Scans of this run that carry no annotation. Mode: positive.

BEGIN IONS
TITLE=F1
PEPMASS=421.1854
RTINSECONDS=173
166.024 11
229.094 12
232.028 11
269.022 11
295.192 11
305.183 12
315.113 14
333.149 11
335.106 12
345.097 17
345.135 21
346.115 11
375.138 22
377.124 11
397.661 12
403.175 20
404.183 16
405.197 11
415.239 11
419.166 51
419.273 11
421.184 100
END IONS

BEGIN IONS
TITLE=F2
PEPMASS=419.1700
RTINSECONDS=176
167.070 13
199.105 12
223.096 14
233.122 12
249.028 12
261.108 14
277.040 13
297.929 12
316.153 12
327.114 15
340.183 12
357.167 16
375.146 15
383.139 15
399.133 16
402.153 13
403.168 33
403.881 12
417.112 26
417.153 15
417.264 13
419.168 100
END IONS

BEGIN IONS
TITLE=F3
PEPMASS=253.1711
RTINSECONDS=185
103.050 8
105.071 31
119.044 4
120.049 5
131.046 4
131.089 5
135.082 4
151.008 4
151.150 4
160.039 6
169.045 5
201.087 4
201.115 4
206.091 4
209.113 4
212.103 4
213.915 4
231.895 4
235.137 8
239.051 4
250.941 5
253.169 100
END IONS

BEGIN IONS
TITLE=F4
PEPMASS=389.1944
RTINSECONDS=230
118.039 14
133.063 13
139.036 18
175.071 21
187.078 14
191.068 100
192.069 13
199.072 20
203.109 19
205.083 35
230.089 14
231.100 95
245.115 90
285.145 32
303.121 16
313.177 21
343.147 52
344.154 15
355.186 27
371.186 15
387.156 19
389.193 55
END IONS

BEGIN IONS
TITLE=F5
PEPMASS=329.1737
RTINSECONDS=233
109.102 4
121.069 6
135.047 6
136.057 6
155.084 6
167.085 5
169.100 6
207.108 6
217.126 4
222.883 4
229.123 4
233.121 4
237.122 5
243.096 5
268.124 4
277.128 5
285.181 5
286.282 4
295.170 7
313.175 4
327.158 19
329.174 100
END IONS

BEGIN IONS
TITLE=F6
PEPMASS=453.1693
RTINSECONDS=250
115.041 5
140.984 5
161.096 5
198.092 5
199.077 5
202.104 7
219.098 5
234.077 5
235.120 5
239.042 7
319.146 6
344.148 5
359.264 6
405.038 5
413.210 6
426.702 6
435.774 6
450.315 10
451.218 6
451.261 5
451.299 5
453.168 100
END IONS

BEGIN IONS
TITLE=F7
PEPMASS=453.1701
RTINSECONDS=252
93.026 4
139.071 4
140.148 4
176.041 4
214.938 4
244.134 4
259.010 5
279.129 5
300.194 4
308.129 5
321.205 5
332.148 5
346.167 4
366.826 4
370.177 5
373.161 7
403.218 4
405.207 4
414.976 4
441.255 4
448.197 4
453.166 100
END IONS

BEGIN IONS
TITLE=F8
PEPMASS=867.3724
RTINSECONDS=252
229.161 7
255.983 6
275.128 7
279.204 7
324.922 6
345.172 7
434.226 6
437.185 14
438.195 12
453.169 100
454.173 24
454.706 6
455.100 6
455.172 10
457.209 6
487.172 7
489.142 7
503.116 7
567.083 7
651.336 6
758.285 6
865.471 6
END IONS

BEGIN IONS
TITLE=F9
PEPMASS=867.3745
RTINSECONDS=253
171.047 10
213.011 5
267.045 6
294.101 6
317.301 6
327.266 6
375.230 6
430.089 6
437.192 18
438.197 15
452.163 8
453.169 100
454.171 18
455.173 21
485.185 6
617.367 6
620.804 6
652.251 7
722.234 6
733.752 7
746.433 6
793.016 6
END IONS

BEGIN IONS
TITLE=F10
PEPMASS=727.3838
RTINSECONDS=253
231.905 6
287.125 6
289.111 6
301.177 6
322.083 6
324.176 5
346.879 6
357.203 8
363.180 6
390.212 7
391.195 6
422.978 5
437.193 100
438.195 27
438.248 7
439.199 16
577.276 6
604.743 6
652.927 6
662.365 8
665.724 6
673.403 6
END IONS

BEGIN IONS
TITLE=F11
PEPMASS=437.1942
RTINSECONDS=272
123.115 9
135.047 9
171.000 8
231.099 8
263.119 9
269.116 8
269.904 8
281.256 9
281.931 8
287.131 8
293.994 9
303.159 13
347.144 10
359.218 12
361.856 11
373.715 10
391.182 9
401.233 13
409.234 10
434.234 9
435.240 9
437.191 100
END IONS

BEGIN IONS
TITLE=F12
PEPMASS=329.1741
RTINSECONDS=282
123.077 9
163.037 7
185.091 7
199.076 8
200.082 79
201.129 7
211.073 33
212.082 78
213.085 24
214.084 10
217.079 14
241.085 37
253.158 7
254.163 8
264.096 9
277.180 47
278.183 9
311.161 21
312.168 20
327.156 59
327.225 10
329.172 100
END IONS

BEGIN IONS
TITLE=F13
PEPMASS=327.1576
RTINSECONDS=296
119.089 5
135.079 12
135.118 4
139.116 4
141.845 4
166.178 4
185.053 4
189.131 4
199.069 9
200.082 100
201.085 4
205.200 4
212.078 12
218.088 5
219.085 4
247.125 4
277.086 5
277.180 34
278.183 8
285.279 6
295.192 4
327.158 51
END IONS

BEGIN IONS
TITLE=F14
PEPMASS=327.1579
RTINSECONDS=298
117.068 5
129.070 6
135.079 18
137.059 7
180.084 6
188.120 7
199.075 9
200.081 100
200.123 7
211.157 7
212.082 14
213.130 5
222.176 8
233.061 5
247.081 5
277.182 32
278.084 6
278.180 8
285.273 6
286.282 8
325.176 6
327.156 70
END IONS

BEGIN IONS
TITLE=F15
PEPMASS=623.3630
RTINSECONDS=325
151.006 12
169.017 8
178.999 6
181.016 8
202.096 13
243.098 7
313.147 10
313.179 15
315.191 98
316.194 41
317.207 16
329.170 17
330.175 7
331.114 8
331.160 85
331.189 100
332.189 37
333.197 13
337.173 31
349.173 17
522.298 6
623.362 53
END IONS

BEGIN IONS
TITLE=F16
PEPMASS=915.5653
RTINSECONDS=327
150.888 2
151.005 3
152.012 3
169.017 2
313.144 4
331.159 100
332.160 22
333.164 3
335.145 6
337.173 6
349.168 23
350.168 5
351.191 2
372.194 3
623.360 69
624.366 25
625.365 4
626.362 3
END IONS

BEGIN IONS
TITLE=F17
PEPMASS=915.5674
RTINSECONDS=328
66.100 2
169.019 4
230.077 2
313.150 4
331.159 91
332.162 24
333.162 6
335.154 6
337.176 6
349.168 23
350.172 7
351.167 2
621.355 2
622.302 2
623.364 100
624.366 34
625.368 5
626.358 4
627.358 5
629.377 3
881.488 2
END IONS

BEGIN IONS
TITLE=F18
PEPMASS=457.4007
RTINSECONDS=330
92.065 9
116.072 10
157.102 9
158.081 11
169.016 9
187.114 8
209.983 8
214.999 8
261.112 11
277.119 8
308.275 8
312.182 9
312.676 9
314.160 8
331.161 30
332.164 13
376.240 9
380.312 14
394.287 10
429.259 8
442.196 9
457.396 100
END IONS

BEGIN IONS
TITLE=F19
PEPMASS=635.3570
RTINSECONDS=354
189.085 9
205.083 8
229.085 28
229.128 8
242.284 15
283.095 8
314.202 8
329.173 100
330.176 38
331.184 17
331.223 11
332.188 8
333.248 8
339.193 8
346.138 8
376.256 8
410.274 8
551.297 8
569.336 8
616.625 9
618.460 8
631.871 10
END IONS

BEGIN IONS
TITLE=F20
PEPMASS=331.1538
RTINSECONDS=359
92.922 6
117.031 7
134.105 7
140.979 7
153.097 7
174.101 6
175.113 9
178.081 6
179.067 11
202.093 7
203.070 100
204.072 19
205.086 19
206.171 7
223.142 7
244.744 6
249.242 6
268.181 8
310.274 8
313.182 14
315.211 9
329.174 24
END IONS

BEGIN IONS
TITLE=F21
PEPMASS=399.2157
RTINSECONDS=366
93.074 11
109.100 14
133.101 17
137.133 16
147.119 14
159.117 19
173.140 13
178.102 14
194.094 12
222.111 11
225.165 14
230.124 15
247.125 13
259.128 14
274.163 16
321.258 13
339.264 30
353.172 21
354.166 14
363.305 11
397.310 44
399.210 100
END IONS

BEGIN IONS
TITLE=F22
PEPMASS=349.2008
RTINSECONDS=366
115.052 6
137.102 8
145.106 8
185.145 8
186.032 8
223.091 6
229.169 6
232.897 6
237.110 7
243.139 8
253.071 7
255.171 14
271.135 6
273.302 7
302.249 6
309.083 5
347.264 11
349.198 100
END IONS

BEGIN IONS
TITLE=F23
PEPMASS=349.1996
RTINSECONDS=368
118.069 7
137.132 5
141.066 6
141.128 5
143.089 6
145.102 6
148.121 6
152.118 7
159.117 6
165.064 6
170.997 5
171.026 8
173.135 6
183.087 6
209.131 6
213.107 6
222.043 6
263.114 7
273.191 6
329.248 5
347.193 7
349.197 100
END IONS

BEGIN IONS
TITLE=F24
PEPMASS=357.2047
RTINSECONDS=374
123.115 10
131.087 6
136.085 6
137.062 7
147.127 6
151.036 44
162.103 6
191.068 9
193.085 10
195.101 6
209.130 6
213.124 9
229.121 7
232.105 6
243.109 6
275.137 7
279.187 8
305.215 6
325.306 7
355.189 100
355.280 19
357.203 79
END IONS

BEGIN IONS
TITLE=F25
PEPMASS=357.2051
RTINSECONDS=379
133.066 6
134.077 9
135.080 19
150.067 7
151.111 6
171.117 6
176.084 8
189.087 15
201.124 8
203.144 6
229.080 10
230.129 98
231.095 8
231.130 12
247.136 6
259.895 6
262.117 8
271.132 25
273.151 6
355.183 10
355.285 12
357.205 100
END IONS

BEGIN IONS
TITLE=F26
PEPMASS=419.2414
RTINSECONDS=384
130.086 9
178.096 11
179.068 45
180.071 13
183.122 10
194.092 13
219.100 100
220.104 11
247.132 20
259.129 10
273.146 36
274.150 10
285.147 9
322.124 9
331.150 19
332.156 9
343.215 12
378.986 9
383.218 15
386.236 15
417.264 10
419.240 47
END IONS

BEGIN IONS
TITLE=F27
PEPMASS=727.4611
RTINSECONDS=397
139.040 8
147.043 7
199.150 7
215.943 7
263.065 8
301.097 9
314.208 7
323.126 7
332.336 8
355.220 7
361.167 8
371.227 7
376.247 7
419.239 7
421.186 7
437.096 7
475.265 7
662.450 7
723.430 7
724.143 7
725.434 7
727.461 100
END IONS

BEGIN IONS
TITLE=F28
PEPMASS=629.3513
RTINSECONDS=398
60.023 5
99.084 6
127.044 6
179.067 6
183.066 7
189.076 6
191.068 8
233.218 6
302.196 6
307.342 7
337.230 6
338.238 6
355.212 6
381.210 7
393.283 7
420.202 7
449.173 7
497.312 17
498.314 9
590.282 6
627.336 7
629.350 100
END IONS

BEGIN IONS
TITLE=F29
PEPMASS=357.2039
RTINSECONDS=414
123.041 9
124.049 12
135.077 16
137.060 7
145.107 8
176.184 7
217.083 11
227.104 17
228.113 100
229.080 10
229.115 20
233.117 12
245.115 37
269.117 9
271.140 7
279.204 11
337.257 10
355.186 30
355.226 17
355.282 21
355.322 10
357.204 71
END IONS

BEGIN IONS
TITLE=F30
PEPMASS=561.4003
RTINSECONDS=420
95.084 9
162.940 8
215.105 8
217.940 11
243.115 8
279.088 7
279.178 8
281.153 8
305.180 8
334.262 8
341.182 8
342.179 8
344.207 9
364.151 8
368.242 8
421.256 9
432.217 9
514.158 9
522.232 8
553.346 12
559.224 8
561.396 100
END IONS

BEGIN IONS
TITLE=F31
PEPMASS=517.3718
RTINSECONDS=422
165.122 9
170.018 8
188.984 8
205.155 9
226.951 15
258.271 8
266.014 8
275.023 9
277.186 8
283.166 11
361.728 10
369.170 9
391.865 9
405.367 11
451.148 8
501.283 8
515.320 12
515.349 21
517.370 100
END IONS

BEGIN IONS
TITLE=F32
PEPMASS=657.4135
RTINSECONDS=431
123.078 9
131.083 10
158.969 8
159.089 9
227.144 8
240.142 9
268.136 9
269.116 38
270.120 14
319.166 19
320.174 28
323.135 8
343.225 25
358.204 14
367.221 8
370.208 9
385.240 9
473.233 8
654.414 9
655.274 11
655.402 15
657.411 100
END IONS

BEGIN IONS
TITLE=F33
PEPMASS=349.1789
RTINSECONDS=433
157.102 5
170.009 4
183.144 4
193.112 4
206.196 4
215.140 4
219.172 5
220.093 5
234.119 5
235.130 14
236.135 5
264.151 4
265.151 7
271.115 4
290.140 5
301.156 4
311.245 5
315.233 4
323.280 4
332.191 5
333.185 5
349.178 100
END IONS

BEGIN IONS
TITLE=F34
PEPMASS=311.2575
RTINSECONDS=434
107.970 2
135.119 2
174.074 2
175.063 2
181.102 2
200.196 1
221.151 3
222.155 2
235.095 1
237.193 2
251.048 1
252.919 2
254.952 2
255.180 2
272.168 2
273.187 2
276.229 2
283.135 2
293.253 2
309.131 7
309.204 47
311.256 100
END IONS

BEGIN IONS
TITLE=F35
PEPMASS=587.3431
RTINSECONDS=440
203.043 3
258.196 2
313.147 100
314.153 18
315.153 4
329.143 3
331.158 18
332.159 7
333.156 2
401.181 2
587.339 6
END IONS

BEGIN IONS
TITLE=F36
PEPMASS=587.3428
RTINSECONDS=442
148.044 2
234.052 4
237.101 3
252.153 2
270.315 4
295.131 2
297.174 4
313.148 100
314.150 19
315.154 5
315.668 4
316.159 2
329.133 2
331.160 24
332.160 7
332.220 3
333.168 3
431.269 4
450.771 3
481.233 3
569.402 3
587.347 3
END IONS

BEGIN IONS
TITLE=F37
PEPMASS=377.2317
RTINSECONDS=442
105.072 5
116.077 6
143.083 6
151.115 5
173.127 6
195.123 7
200.038 7
223.124 5
224.183 8
254.164 5
297.181 19
298.185 8
301.149 5
308.160 5
319.164 12
323.102 5
339.192 10
346.248 6
354.969 6
355.202 6
375.195 16
377.231 100
END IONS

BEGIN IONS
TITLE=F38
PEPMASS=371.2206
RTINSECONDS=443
121.101 4
124.049 3
137.058 15
155.065 4
189.161 3
218.095 3
236.078 4
241.119 8
242.128 100
243.131 23
259.131 19
260.139 8
273.033 3
275.132 4
298.152 3
300.152 4
351.102 4
353.209 4
369.203 11
369.239 6
369.293 5
371.217 22
END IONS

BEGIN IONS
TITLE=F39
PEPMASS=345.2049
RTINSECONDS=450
107.083 2
117.076 2
121.101 2
131.089 2
146.113 3
157.104 2
180.094 2
180.137 2
223.171 2
247.173 4
249.190 5
271.207 2
299.203 3
301.217 2
303.271 2
308.191 2
311.678 2
327.231 3
329.140 2
342.385 3
343.224 28
345.206 100
END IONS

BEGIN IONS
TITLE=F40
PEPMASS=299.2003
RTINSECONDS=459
119.096 2
125.062 2
131.089 2
132.087 2
155.087 4
159.081 2
161.063 2
165.079 2
170.108 3
173.135 3
178.091 2
180.024 3
182.108 2
185.094 5
218.086 2
223.108 2
235.027 2
247.147 2
254.316 2
273.282 3
297.182 12
299.199 100
END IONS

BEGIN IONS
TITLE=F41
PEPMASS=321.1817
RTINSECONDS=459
91.053 5
107.052 7
125.095 6
131.087 5
133.104 6
136.078 6
137.858 6
162.105 5
169.105 5
171.080 6
213.173 6
242.190 5
245.189 8
247.203 5
258.200 5
259.205 7
277.172 5
278.180 5
315.165 5
319.163 17
319.229 12
321.179 100
END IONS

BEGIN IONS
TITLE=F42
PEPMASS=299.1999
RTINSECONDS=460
109.104 3
118.080 4
129.082 3
130.072 3
137.127 3
139.151 3
143.086 3
167.103 4
173.099 3
174.061 3
185.107 3
185.130 3
186.932 3
194.132 3
207.129 3
229.132 3
251.209 4
281.181 5
282.232 3
297.181 15
297.238 7
299.200 100
END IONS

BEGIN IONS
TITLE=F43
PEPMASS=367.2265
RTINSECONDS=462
91.050 2
143.087 3
155.088 4
163.136 2
171.109 3
186.140 2
187.149 2
192.129 2
197.105 2
199.153 3
230.116 2
235.128 5
257.200 2
258.117 3
271.168 2
283.083 2
289.243 2
316.662 2
364.717 2
365.142 3
365.263 3
367.225 100
END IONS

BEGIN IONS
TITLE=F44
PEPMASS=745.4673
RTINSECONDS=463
178.096 6
179.105 4
207.100 4
213.126 7
217.119 4
218.127 9
219.100 21
220.103 6
230.125 4
247.130 8
258.126 4
259.130 30
260.133 8
275.122 6
299.164 9
316.160 4
367.224 8
368.229 5
384.226 4
385.236 100
386.238 30
745.462 6
END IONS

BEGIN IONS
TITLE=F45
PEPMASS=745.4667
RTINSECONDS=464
122.068 3
145.106 4
178.092 6
207.103 6
213.124 4
218.129 5
219.097 36
235.095 7
258.124 4
258.159 5
259.130 28
260.132 3
275.128 6
298.186 4
367.221 8
383.220 4
384.215 4
385.159 3
385.237 100
386.239 23
387.235 3
745.457 4
END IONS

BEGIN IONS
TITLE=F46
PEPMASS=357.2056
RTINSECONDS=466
66.958 1
89.029 1
141.068 2
156.957 1
163.996 2
173.130 1
183.031 1
205.126 1
207.000 2
211.003 1
226.148 1
243.108 1
252.072 2
258.118 1
263.075 1
315.222 1
323.225 1
331.147 1
335.190 1
355.220 2
355.282 8
357.205 100
END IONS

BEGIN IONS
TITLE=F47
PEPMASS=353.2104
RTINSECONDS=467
91.052 8
119.059 7
141.073 7
143.085 12
178.088 8
181.052 8
187.122 8
201.109 8
213.104 8
255.173 8
277.174 7
278.187 13
303.229 11
304.228 9
311.160 8
319.150 7
325.219 7
328.039 8
336.258 10
338.342 7
351.266 9
353.210 100
END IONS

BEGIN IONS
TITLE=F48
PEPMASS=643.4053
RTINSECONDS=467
142.997 8
185.099 8
213.144 8
222.090 8
234.107 9
257.149 8
265.200 10
301.111 8
305.159 9
312.257 14
317.201 9
322.190 9
323.187 10
328.162 8
341.179 100
342.180 33
343.213 10
347.190 11
520.154 9
640.381 10
641.306 8
641.402 10
END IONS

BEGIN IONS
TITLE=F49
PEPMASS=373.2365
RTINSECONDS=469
137.057 17
138.064 11
147.050 14
190.097 10
219.108 8
220.115 8
241.118 8
243.135 59
244.144 100
245.149 15
257.150 9
259.133 9
273.145 11
284.143 9
285.146 68
286.150 11
331.176 10
355.223 10
370.303 16
371.165 9
371.259 19
373.233 70
END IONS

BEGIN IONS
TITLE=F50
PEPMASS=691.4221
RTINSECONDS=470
169.030 2
257.116 53
258.118 11
259.121 4
275.125 2
287.128 3
315.195 3
341.170 2
353.216 3
354.211 2
355.223 4
356.286 2
357.134 2
357.204 100
357.241 59
357.312 4
358.207 30
358.243 19
359.209 6
359.244 5
515.300 3
533.209 2
END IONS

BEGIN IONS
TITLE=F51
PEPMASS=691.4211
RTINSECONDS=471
257.116 56
258.119 9
357.205 100
357.239 17
358.209 25
359.212 3
END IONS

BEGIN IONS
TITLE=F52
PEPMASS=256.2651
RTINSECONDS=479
46.035 2
95.087 2
102.096 2
102.130 2
109.067 2
110.098 3
122.058 2
128.062 2
131.089 2
146.103 2
171.122 3
183.910 2
186.187 2
195.911 2
199.144 1
202.824 2
212.230 2
227.089 2
231.055 3
237.233 2
256.264 100
END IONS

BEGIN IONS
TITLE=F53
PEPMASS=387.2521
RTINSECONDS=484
173.099 8
178.094 10
192.107 9
217.119 42
218.124 17
219.100 11
221.118 10
257.153 11
258.160 100
259.133 13
259.163 15
261.151 9
263.104 8
273.144 8
275.160 12
290.155 10
299.162 64
300.164 38
301.165 10
369.241 14
385.235 15
387.251 78
END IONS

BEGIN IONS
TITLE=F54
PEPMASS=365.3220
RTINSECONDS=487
109.100 8
133.101 6
147.116 12
175.145 8
189.162 6
201.164 14
213.167 17
214.171 9
217.191 7
234.158 20
241.192 6
253.199 7
255.208 8
257.226 7
275.163 16
276.165 9
283.242 9
295.235 6
309.260 15
345.243 7
363.253 7
365.320 100
END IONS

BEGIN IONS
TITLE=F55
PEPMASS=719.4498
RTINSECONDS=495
178.059 6
183.178 6
243.099 5
253.140 6
271.132 43
272.132 9
273.186 6
329.170 13
355.189 6
369.239 11
369.284 6
370.244 8
371.218 100
372.221 52
373.226 10
373.272 8
375.240 7
376.247 6
498.904 5
605.827 7
682.341 5
689.407 6
END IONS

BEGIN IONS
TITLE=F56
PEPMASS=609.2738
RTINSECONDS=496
107.084 10
133.104 10
155.077 13
203.112 9
263.125 14
270.152 10
317.196 11
335.149 10
429.270 10
450.229 10
476.216 12
489.252 11
499.209 11
518.233 10
532.235 19
549.241 14
551.277 10
559.231 23
577.236 11
606.396 10
607.322 10
609.268 100
END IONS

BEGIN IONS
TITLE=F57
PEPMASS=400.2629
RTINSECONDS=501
99.991 4
105.002 3
105.067 3
135.114 3
137.127 3
161.134 5
188.145 3
191.071 4
195.048 4
199.096 3
201.160 5
202.172 5
205.220 4
214.122 4
216.180 4
286.305 3
288.046 3
338.862 3
365.313 6
397.279 3
398.273 3
400.262 100
END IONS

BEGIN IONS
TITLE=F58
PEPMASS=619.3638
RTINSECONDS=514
220.932 33
229.088 35
341.174 28
418.877 30
455.222 34
461.200 28
476.259 44
477.272 30
479.213 35
491.247 28
522.221 37
531.237 100
550.260 81
551.260 58
552.260 48
559.234 52
570.884 29
594.234 46
594.647 31
605.278 64
606.282 38
619.369 34
END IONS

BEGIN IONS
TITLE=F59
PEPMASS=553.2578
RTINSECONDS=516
188.125 8
249.138 7
299.194 8
300.200 8
400.173 7
401.277 7
419.184 13
420.190 9
450.741 9
508.271 12
512.754 8
536.347 7
550.367 8
551.322 5
553.257 100
END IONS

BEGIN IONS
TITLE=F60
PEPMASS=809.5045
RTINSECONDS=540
236.155 8
239.245 7
306.120 8
332.231 8
335.185 12
359.178 8
382.151 12
402.295 8
423.703 9
459.318 8
497.297 13
515.316 9
526.347 9
551.424 8
553.265 13
579.353 8
601.419 9
611.329 11
647.464 10
700.385 9
703.296 9
809.501 100
END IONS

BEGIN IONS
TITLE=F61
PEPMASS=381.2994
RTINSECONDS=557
61.090 4
105.072 5
109.100 8
110.107 6
145.943 5
158.969 4
171.149 4
174.937 4
198.054 4
248.078 4
269.862 4
303.122 4
309.206 4
311.071 4
338.340 5
340.198 4
353.778 4
365.197 4
366.336 7
378.410 4
379.226 4
381.299 100
END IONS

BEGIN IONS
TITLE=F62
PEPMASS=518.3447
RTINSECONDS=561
109.023 28
148.036 29
158.981 29
243.945 23
261.102 22
271.158 20
276.089 56
277.075 23
312.887 24
323.187 22
376.135 22
381.292 29
381.321 32
382.301 20
385.257 22
399.171 31
401.708 23
415.223 30
455.486 26
500.373 22
515.356 47
518.341 100
END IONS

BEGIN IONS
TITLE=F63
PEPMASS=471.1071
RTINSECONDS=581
88.883 2
116.055 5
117.057 4
128.154 3
161.069 2
171.172 2
172.118 11
173.120 3
207.181 3
231.181 3
234.162 2
248.787 2
269.029 3
286.042 3
287.041 2
314.023 3
389.328 3
396.170 2
464.031 3
468.805 2
469.299 2
471.106 100
END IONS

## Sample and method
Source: Cyanobacteria
Mass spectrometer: maXis
Preparation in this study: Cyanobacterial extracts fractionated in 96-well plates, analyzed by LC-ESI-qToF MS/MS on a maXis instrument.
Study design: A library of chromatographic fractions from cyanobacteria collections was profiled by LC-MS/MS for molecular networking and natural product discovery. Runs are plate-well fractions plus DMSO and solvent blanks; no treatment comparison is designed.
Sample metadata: method: LC-ESI-qToF MS/MS, maXis
Project: Cyanobacteria
